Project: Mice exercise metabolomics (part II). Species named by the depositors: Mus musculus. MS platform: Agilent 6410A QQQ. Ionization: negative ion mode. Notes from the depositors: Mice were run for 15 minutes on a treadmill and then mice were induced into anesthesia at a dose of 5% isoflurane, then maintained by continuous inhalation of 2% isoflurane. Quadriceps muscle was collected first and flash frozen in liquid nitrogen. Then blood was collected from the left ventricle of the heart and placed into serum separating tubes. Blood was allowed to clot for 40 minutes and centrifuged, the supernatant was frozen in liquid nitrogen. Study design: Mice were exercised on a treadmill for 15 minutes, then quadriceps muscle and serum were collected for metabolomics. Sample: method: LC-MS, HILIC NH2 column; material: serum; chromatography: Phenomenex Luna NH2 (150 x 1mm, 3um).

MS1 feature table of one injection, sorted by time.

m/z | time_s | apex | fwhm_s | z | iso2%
195.037 | 549 | 1.0e3 | 15 | - | -
1031.977 | 549 | 7.7e2 | 61 | - | -
347.087 | 550 | 1.2e3 | 9 | - | -
234.925 | 551 | 1.2e3 | 32 | - | -
388.131 | 552 | 1.1e3 | 41 | - | -
173.956 | 554 | 9.5e2 | 13 | - | -
287.911 | 554 | 9.0e2 | 23 | - | -
389.119 | 554 | 7.8e2 | 7 | - | -
271.088 | 556 | 1.4e3 | 62 | - | -
177.041 | 557 | 1.2e3 | 21 | - | -
164.837 | 557 | 8.4e2 | 37 | - | -
160.842 | 558 | 1.4e3 | 14 | - | -
276.050 | 558 | 1.3e3 | 10 | - | -
250.040 | 558 | 1.2e3 | 9 | - | -
336.898 | 558 | 9.4e2 | 59 | - | -
330.974 | 559 | 1.2e3 | 32 | - | -
170.836 | 559 | 8.9e2 | 9 | - | -
372.134 | 559 | 8.8e2 | 40 | - | -
251.037 | 559 | 8.5e2 | 16 | - | -
339.036 | 560 | 2.0e3 | 178 | 1 | -
334.148 | 560 | 1.2e3 | 80 | - | -
195.033 | 560 | 9.8e2 | 11 | - | -
230.987 | 561 | 1.5e3 | 45 | - | -
276.054 | 562 | 1.5e3 | 7 | - | -
257.928 | 562 | 1.1e3 | 9 | - | -
330.082 | 563 | 1.6e3 | 81 | - | -
262.061 | 563 | 1.1e3 | 36 | - | -
312.910 | 564 | 2.2e3 | 202 | - | -
317.094 | 564 | 1.1e3 | 14 | - | -
316.064 | 565 | 1.5e3 | 105 | - | -
209.938 | 565 | 1.5e3 | 11 | - | -
209.066 | 565 | 1.1e3 | 24 | - | -
356.996 | 565 | 1.1e3 | 49 | - | -
327.018 | 566 | 1.3e3 | 9 | - | -
365.032 | 566 | 1.1e3 | 55 | - | -
314.908 | 566 | 1.1e3 | 19 | - | -
277.052 | 566 | 1.0e3 | 35 | - | -
251.035 | 566 | 8.8e2 | 11 | - | -
314.906 | 567 | 1.3e3 | 20 | - | -
347.088 | 567 | 1.2e3 | 11 | - | -
326.028 | 567 | 9.7e2 | 6 | - | -
297.031 | 567 | 9.0e2 | 19 | - | -
329.094 | 568 | 1.6e3 | 93 | - | -
284.268 | 569 | 8.7e2 | 29 | - | -
276.050 | 570 | 1.6e3 | 11 | - | -
199.171 | 570 | 1.2e3 | 115 | - | -
256.237 | 571 | 1.7e3 | 64 | - | -
209.936 | 572 | 1.6e3 | 133 | - | -
211.933 | 573 | 7.8e2 | 121 | - | -
280.985 | 574 | 9.7e2 | 17 | - | -
336.901 | 575 | 1.2e3 | 26 | - | -
327.022 | 576 | 1.3e3 | 8 | - | -
177.041 | 576 | 1.1e3 | 24 | - | -
235.183 | 576 | 1.1e3 | 22 | - | -
271.158 | 576 | 1.0e3 | 59 | - | -
389.123 | 576 | 8.9e2 | 23 | - | -
275.055 | 576 | 7.5e2 | 47 | - | -
287.913 | 578 | 9.7e2 | 84 | - | -
209.068 | 579 | 1.1e3 | 26 | - | -
129.092 | 579 | 1.0e3 | 29 | - | -
486.248 | 579 | 7.5e2 | 24 | - | -
380.977 | 580 | 7.9e2 | 33 | - | -
171.140 | 581 | 1.8e3 | 77 | - | -
161.844 | 581 | 1.1e3 | 34 | - | -
168.837 | 582 | 1.1e3 | 17 | - | -
225.080 | 582 | 8.8e2 | 22 | - | -
470.254 | 582 | 8.2e2 | 52 | - | -
208.074 | 583 | 1.5e3 | 11 | - | -
326.030 | 583 | 1.3e3 | 63 | - | -
233.927 | 583 | 1.2e3 | 31 | - | -
135.972 | 583 | 8.6e2 | 28 | - | -
173.960 | 584 | 8.2e2 | 11 | - | -
265.151 | 584 | 7.4e2 | 40 | - | -
330.973 | 585 | 1.0e3 | 12 | - | -
262.060 | 586 | 9.4e2 | 6 | - | -
346.094 | 586 | 7.4e2 | 12 | - | -
234.923 | 588 | 1.2e3 | 28 | - | -
380.981 | 588 | 7.7e2 | 14 | - | -
234.925 | 589 | 9.9e2 | 18 | - | -
330.977 | 590 | 9.3e2 | 19 | - | -
227.204 | 591 | 1.3e3 | 21 | - | -
284.270 | 592 | 1.0e3 | 24 | - | -
327.017 | 594 | 1.4e3 | 14 | - | -
327.024 | 596 | 1.2e3 | 12 | - | -
235.184 | 596 | 9.2e2 | 27 | - | -
1040.045 | 597 | 1.5e3 | 13 | 1 | -
129.090 | 597 | 8.5e2 | 5 | - | -
288.069 | 598 | 1.5e3 | 87 | - | -
336.899 | 598 | 1.0e3 | 33 | - | -
137.037 | 599 | 1.4e3 | 15 | - | -
173.959 | 599 | 9.0e2 | 26 | - | -
241.221 | 599 | 8.6e2 | 14 | - | -
159.846 | 599 | 8.6e2 | 39 | - | -
136.939 | 600 | 1.1e3 | 21 | - | -
261.134 | 600 | 8.2e2 | 9 | - | -
318.065 | 600 | 7.4e2 | 53 | - | -
331.104 | 601 | 1.9e3 | 56 | - | -
317.092 | 601 | 1.1e3 | 13 | - | -
470.252 | 601 | 1.0e3 | 16 | - | -
250.983 | 602 | 1.4e3 | 96 | - | -
211.065 | 602 | 9.5e2 | 123 | - | -
271.161 | 602 | 9.2e2 | 14 | - | -
253.008 | 602 | 9.1e2 | 12 | - | -
487.285 | 602 | 8.3e2 | 12 | - | -
276.051 | 603 | 1.8e3 | 87 | - | -
280.984 | 603 | 1.1e3 | 26 | - | -
284.271 | 603 | 8.2e2 | 24 | - | -
501.263 | 603 | 7.7e2 | 11 | - | -
329.098 | 605 | 1.1e3 | 10 | - | -
227.203 | 605 | 1.1e3 | 33 | - | -
389.128 | 605 | 9.1e2 | 19 | - | -
209.070 | 605 | 9.0e2 | 24 | - | -
194.988 | 605 | 7.6e2 | 67 | - | -
330.978 | 606 | 9.2e2 | 17 | - | -
262.065 | 607 | 9.1e2 | 13 | - | -
486.253 | 607 | 8.1e2 | 50 | - | -
241.218 | 607 | 7.7e2 | 38 | - | -
330.082 | 608 | 1.7e3 | 39 | - | -
234.922 | 608 | 1.3e3 | 16 | - | -
161.844 | 608 | 9.5e2 | 69 | - | -
159.845 | 608 | 8.7e2 | 17 | - | -
314.908 | 608 | 7.9e2 | 37 | - | -
330.921 | 609 | 1.3e3 | 25 | - | -
329.093 | 609 | 1.3e3 | 22 | - | -
380.976 | 609 | 8.6e2 | 45 | - | -
333.105 | 609 | 7.9e2 | 7 | - | -
263.056 | 611 | 2.1e3 | 158 | - | -
233.928 | 611 | 1.0e3 | 6 | - | -
332.087 | 611 | 7.8e2 | 12 | - | -
255.827 | 612 | 7.4e2 | 25 | - | -
280.986 | 613 | 9.7e2 | 28 | - | -
415.180 | 615 | 8.9e2 | 29 | - | -
317.097 | 615 | 8.6e2 | 17 | - | -
257.820 | 615 | 7.9e2 | 8 | - | -
154.947 | 616 | 2.3e3 | 7 | - | -
271.085 | 616 | 1.2e3 | 7 | - | -
177.039 | 616 | 1.0e3 | 12 | - | -
209.067 | 616 | 9.3e2 | 31 | - | -
225.078 | 616 | 7.4e2 | 38 | - | -
180.991 | 617 | 1.4e3 | 22 | - | -
256.235 | 617 | 1.3e3 | 8 | - | -
195.033 | 617 | 1.1e3 | 6 | - | -
284.267 | 617 | 8.6e2 | 11 | - | -
250.042 | 618 | 1.4e3 | 28 | - | -
389.121 | 618 | 1.1e3 | 17 | - | -
470.257 | 620 | 8.8e2 | 16 | - | -
233.000 | 621 | 1.1e3 | 21 | - | -
529.283 | 621 | 7.7e2 | 15 | - | -
174.830 | 621 | 7.5e2 | 23 | - | -
472.249 | 621 | 7.4e2 | 17 | - | -
255.823 | 622 | 9.2e2 | 9 | - | -
277.054 | 622 | 8.0e2 | 24 | - | -
327.022 | 623 | 1.4e3 | 18 | - | -
515.283 | 623 | 7.6e2 | 14 | - | -
390.132 | 624 | 8.9e2 | 71 | - | -
173.959 | 624 | 8.7e2 | 20 | - | -
164.838 | 624 | 8.0e2 | 45 | - | -
225.083 | 625 | 7.9e2 | 11 | - | -
331.106 | 626 | 1.8e3 | 20 | - | -
347.092 | 626 | 1.4e3 | 89 | - | -
126.906 | 626 | 1.0e3 | 98 | - | -
194.989 | 626 | 8.4e2 | 9 | - | -
233.927 | 628 | 1.0e3 | 15 | - | -
170.835 | 629 | 1.3e3 | 50 | - | -
316.066 | 630 | 1.5e3 | 50 | - | -
330.920 | 630 | 1.3e3 | 67 | - | -
164.839 | 630 | 8.5e2 | 8 | - | -
150.889 | 630 | 8.0e2 | 17 | - | -
235.184 | 631 | 8.7e2 | 12 | - | -
330.972 | 632 | 8.6e2 | 28 | - | -
501.267 | 632 | 7.5e2 | 26 | - | -
195.036 | 635 | 1.4e3 | 59 | - | -
341.034 | 636 | 1.0e3 | 115 | - | -
304.063 | 636 | 9.8e2 | 87 | - | -
232.998 | 636 | 9.7e2 | 10 | - | -
170.832 | 637 | 1.4e3 | 6 | - | -
431.173 | 637 | 8.4e2 | 4 | - | -
173.959 | 637 | 7.7e2 | 24 | - | -
195.033 | 638 | 1.1e3 | 8 | - | -
177.041 | 639 | 9.9e2 | 15 | - | -
470.255 | 639 | 9.8e2 | 32 | - | -
389.124 | 640 | 7.5e2 | 18 | - | -
250.985 | 641 | 1.7e3 | 18 | - | -
176.985 | 642 | 1.2e3 | 16 | - | -
132.870 | 642 | 1.2e3 | 52 | - | -
172.833 | 644 | 1.2e3 | 77 | - | -
330.924 | 644 | 1.1e3 | 9 | - | -
327.020 | 645 | 1.9e3 | 27 | - | -
94.927 | 645 | 1.1e3 | 15 | - | -
347.096 | 645 | 1.1e3 | 6 | - | -
329.097 | 645 | 1.0e3 | 10 | - | -
130.996 | 645 | 1.0e3 | 16 | - | -
233.002 | 646 | 1.2e3 | 19 | - | -
159.847 | 646 | 9.6e2 | 33 | - | -
317.095 | 646 | 9.3e2 | 13 | - | -
233.927 | 647 | 1.3e3 | 12 | - | -
209.071 | 647 | 9.6e2 | 16 | - | -
336.900 | 647 | 7.5e2 | 16 | - | -
230.986 | 648 | 1.0e3 | 41 | - | -
116.966 | 648 | 9.4e2 | 46 | - | -
209.936 | 649 | 1.9e3 | 91 | - | -
241.220 | 649 | 9.4e2 | 8 | - | -
304.066 | 649 | 9.0e2 | 8 | - | -
129.093 | 649 | 8.8e2 | 64 | - | -
271.159 | 649 | 8.8e2 | 53 | - | -
209.939 | 650 | 1.5e3 | 11 | - | -
168.839 | 650 | 8.5e2 | 42 | - | -
270.938 | 650 | 7.7e2 | 15 | - | -
174.956 | 652 | 1.1e3 | 59 | - | -
234.927 | 652 | 1.0e3 | 11 | - | -
195.032 | 653 | 1.1e3 | 6 | - | -
233.924 | 653 | 1.0e3 | 7 | - | -
209.068 | 653 | 9.5e2 | 25 | - | -
150.887 | 653 | 9.0e2 | 35 | - | -
152.940 | 654 | 9.9e2 | 54 | - | -
489.278 | 654 | 7.4e2 | 7 | - | -
152.884 | 655 | 1.0e3 | 44 | - | -
257.820 | 655 | 8.9e2 | 28 | - | -
275.106 | 655 | 7.6e2 | 17 | - | -
275.054 | 655 | 7.5e2 | 35 | - | -
329.095 | 657 | 1.1e3 | 35 | - | -
164.837 | 657 | 9.7e2 | 35 | - | -
130.993 | 658 | 1.1e3 | 21 | - | -
501.263 | 658 | 8.7e2 | 22 | - | -
192.070 | 658 | 7.8e2 | 32 | - | -
177.035 | 659 | 9.0e2 | 23 | - | -
176.984 | 660 | 1.5e3 | 47 | - | -
233.927 | 660 | 1.1e3 | 6 | - | -
262.064 | 660 | 8.2e2 | 9 | - | -
195.035 | 661 | 1.2e3 | 7 | - | -
173.957 | 661 | 9.2e2 | 18 | - | -
280.984 | 661 | 7.7e2 | 22 | - | -
92.930 | 662 | 1.6e3 | 63 | - | -
271.084 | 662 | 8.1e2 | 8 | - | -
253.004 | 662 | 7.9e2 | 11 | - | -
233.046 | 662 | 7.4e2 | 8 | - | -
330.977 | 663 | 7.9e2 | 13 | - | -
250.981 | 665 | 1.7e3 | 49 | - | -
171.140 | 665 | 1.3e3 | 28 | - | -
250.043 | 666 | 1.1e3 | 13 | - | -
161.845 | 667 | 9.9e2 | 9 | - | -
277.055 | 667 | 8.3e2 | 30 | - | -
234.923 | 668 | 1.4e3 | 47 | - | -
316.062 | 668 | 1.3e3 | 22 | - | -
271.087 | 668 | 9.3e2 | 18 | - | -
176.046 | 669 | 1.8e3 | 58 | - | -
230.989 | 670 | 8.4e2 | 24 | - | -
329.092 | 671 | 1.2e3 | 15 | - | -
136.936 | 671 | 9.6e2 | 37 | - | -
317.092 | 671 | 8.9e2 | 19 | - | -
332.916 | 671 | 8.6e2 | 9 | - | -
341.032 | 672 | 1.0e3 | 18 | - | -
258.924 | 673 | 1.8e3 | 13 | - | -
312.910 | 673 | 1.3e3 | 17 | - | -
334.149 | 675 | 8.9e2 | 60 | - | -
232.997 | 676 | 1.2e3 | 20 | - | -
503.270 | 676 | 9.0e2 | 40 | - | -
256.239 | 678 | 1.2e3 | 15 | - | -
341.036 | 678 | 9.7e2 | 10 | - | -
209.068 | 678 | 8.2e2 | 13 | - | -
177.037 | 678 | 8.2e2 | 6 | - | -
251.035 | 678 | 7.8e2 | 25 | - | -
172.832 | 679 | 1.5e3 | 42 | - | -
327.019 | 680 | 1.6e3 | 21 | - | -
168.837 | 680 | 1.1e3 | 40 | - | -
161.843 | 681 | 1.3e3 | 58 | - | -
250.984 | 682 | 1.9e3 | 33 | - | -
195.036 | 682 | 1.3e3 | 18 | - | -
489.285 | 682 | 7.5e2 | 9 | - | -
635.355 | 682 | 7.4e2 | 58 | 1 | -
255.826 | 683 | 9.2e2 | 10 | - | -
330.980 | 683 | 8.1e2 | 6 | - | -
262.063 | 683 | 8.1e2 | 17 | - | -
280.983 | 683 | 7.7e2 | 19 | - | -
347.092 | 684 | 1.3e3 | 41 | - | -
515.283 | 686 | 7.9e2 | 13 | - | -
326.028 | 687 | 1.3e3 | 80 | - | -
94.927 | 687 | 7.5e2 | 18 | - | -
230.986 | 688 | 9.1e2 | 19 | - | -
271.158 | 688 | 8.8e2 | 49 | - | -
152.887 | 689 | 9.2e2 | 10 | - | -
489.277 | 690 | 7.9e2 | 12 | - | -
503.277 | 691 | 8.0e2 | 18 | - | -
330.081 | 692 | 1.6e3 | 95 | - | -
389.123 | 693 | 1.1e3 | 56 | - | -
174.834 | 693 | 9.9e2 | 23 | - | -
208.073 | 694 | 1.4e3 | 83 | - | -
211.935 | 694 | 8.4e2 | 21 | - | -
705.987 | 695 | 8.2e2 | 14 | - | -
176.986 | 696 | 1.3e3 | 23 | - | -
177.036 | 696 | 8.7e2 | 16 | - | -
230.990 | 696 | 7.5e2 | 12 | - | -
250.982 | 697 | 1.9e3 | 26 | - | -
174.957 | 697 | 1.3e3 | 15 | - | -
209.065 | 697 | 7.7e2 | 7 | - | -
253.019 | 698 | 8.5e2 | 12 | - | -
172.834 | 699 | 1.8e3 | 98 | - | -
487.288 | 699 | 1.6e3 | 22 | - | -
256.241 | 699 | 9.4e2 | 9 | - | -
209.068 | 699 | 8.5e2 | 53 | - | -
180.993 | 699 | 8.0e2 | 13 | - | -
275.058 | 700 | 8.2e2 | 27 | - | -
284.268 | 700 | 7.9e2 | 46 | - | -
705.995 | 701 | 1.0e3 | 78 | - | -
256.237 | 702 | 1.2e3 | 22 | - | -
232.999 | 702 | 9.8e2 | 7 | - | -
271.085 | 702 | 8.3e2 | 15 | - | -
329.095 | 703 | 1.3e3 | 20 | - | -
255.825 | 703 | 1.0e3 | 8 | - | -
255.823 | 704 | 1.2e3 | 72 | - | -
326.025 | 704 | 1.1e3 | 8 | - | -
136.937 | 704 | 1.0e3 | 18 | - | -
635.361 | 704 | 1.0e3 | 18 | - | -
219.847 | 704 | 9.2e2 | 51 | - | -
489.285 | 704 | 8.3e2 | 14 | - | -
116.964 | 705 | 9.1e2 | 7 | - | -
251.039 | 706 | 7.7e2 | 13 | - | -
515.280 | 706 | 7.6e2 | 9 | - | -
316.065 | 707 | 1.5e3 | 123 | - | -
341.034 | 707 | 1.0e3 | 57 | - | -
661.375 | 707 | 8.7e2 | 32 | - | -
276.051 | 708 | 1.6e3 | 48 | - | -
270.941 | 709 | 7.9e2 | 8 | - | -
271.088 | 710 | 1.1e3 | 28 | - | -
130.994 | 710 | 9.7e2 | 89 | - | -
513.293 | 710 | 8.7e2 | 15 | - | -
515.288 | 710 | 8.0e2 | 7 | - | -
193.057 | 711 | 1.7e3 | 77 | - | -
136.940 | 711 | 1.2e3 | 10 | - | -
235.185 | 711 | 7.8e2 | 6 | - | -
331.106 | 712 | 2.1e3 | 51 | - | -
214.916 | 712 | 8.8e2 | 18 | - | -
336.900 | 712 | 8.5e2 | 27 | - | -
330.083 | 713 | 1.5e3 | 60 | - | -
168.838 | 713 | 1.4e3 | 118 | - | -
121.031 | 713 | 9.8e2 | 71 | - | -
116.967 | 713 | 8.5e2 | 19 | - | -
330.922 | 714 | 1.5e3 | 27 | - | -
486.246 | 714 | 8.0e2 | 6 | - | -
132.872 | 715 | 1.4e3 | 47 | - | -
250.043 | 715 | 1.1e3 | 6 | - | -
314.905 | 715 | 7.7e2 | 25 | - | -
472.255 | 715 | 7.5e2 | 7 | - | -
333.109 | 716 | 8.3e2 | 54 | - | -
529.289 | 716 | 7.7e2 | 59 | - | -
489.280 | 717 | 1.1e3 | 13 | - | -
327.021 | 719 | 1.6e3 | 33 | - | -
173.959 | 719 | 1.2e3 | 39 | - | -
304.062 | 719 | 1.0e3 | 22 | - | -
135.896 | 719 | 7.9e2 | 45 | - | -
470.261 | 720 | 1.3e3 | 18 | 1 | -
180.992 | 720 | 7.4e2 | 17 | - | -
329.095 | 721 | 1.2e3 | 58 | - | -
208.070 | 721 | 1.1e3 | 12 | - | -
287.912 | 721 | 1.1e3 | 9 | - | -
171.138 | 721 | 1.1e3 | 13 | - | -
472.249 | 721 | 1.1e3 | 21 | - | -
347.093 | 723 | 1.3e3 | 11 | - | -
212.931 | 723 | 8.8e2 | 19 | - | -
233.926 | 724 | 1.6e3 | 61 | - | -
486.252 | 724 | 7.9e2 | 39 | - | -
176.983 | 725 | 9.4e2 | 13 | - | -
288.069 | 726 | 1.2e3 | 86 | - | -
261.128 | 728 | 8.5e2 | 11 | - | -
517.270 | 728 | 7.8e2 | 68 | - | -
195.035 | 729 | 1.6e3 | 71 | - | -
388.133 | 729 | 1.5e3 | 240 | - | -
252.981 | 729 | 1.1e3 | 12 | - | -
196.993 | 729 | 7.6e2 | 4 | - | -
285.102 | 730 | 2.0e3 | 11 | - | -
529.290 | 730 | 9.3e2 | 45 | 1 | -
318.066 | 730 | 7.9e2 | 10 | - | -
433.292 | 730 | 7.6e2 | 22 | - | -
170.835 | 731 | 2.2e3 | 159 | - | -
487.285 | 731 | 1.8e3 | 26 | - | -
389.122 | 731 | 9.8e2 | 11 | - | -
347.092 | 732 | 1.5e3 | 59 | - | -
195.037 | 732 | 1.4e3 | 14 | - | -
256.238 | 732 | 1.3e3 | 27 | - | -
472.256 | 732 | 9.6e2 | 10 | - | -
161.843 | 733 | 1.6e3 | 52 | - | -
221.845 | 733 | 7.6e2 | 29 | - | -
330.919 | 734 | 1.4e3 | 11 | 1 | 53
488.282 | 735 | 7.8e2 | 29 | - | -
470.257 | 736 | 1.6e3 | 124 | - | -
250.043 | 736 | 1.4e3 | 21 | - | -
502.251 | 736 | 8.2e2 | 21 | - | -
251.037 | 736 | 7.9e2 | 4 | - | -
517.267 | 736 | 7.7e2 | 9 | - | -
372.141 | 736 | 7.7e2 | 13 | - | -
199.171 | 738 | 8.7e2 | 29 | - | -
271.158 | 738 | 7.9e2 | 17 | - | -
201.806 | 738 | 7.8e2 | 34 | - | -
163.842 | 738 | 7.6e2 | 26 | - | -
488.273 | 740 | 8.4e2 | 15 | - | -
196.999 | 740 | 7.9e2 | 13 | - | -
314.907 | 740 | 7.8e2 | 7 | - | -
129.093 | 741 | 9.4e2 | 66 | - | -
270.938 | 741 | 9.1e2 | 16 | - | -
192.071 | 741 | 7.6e2 | 21 | - | -
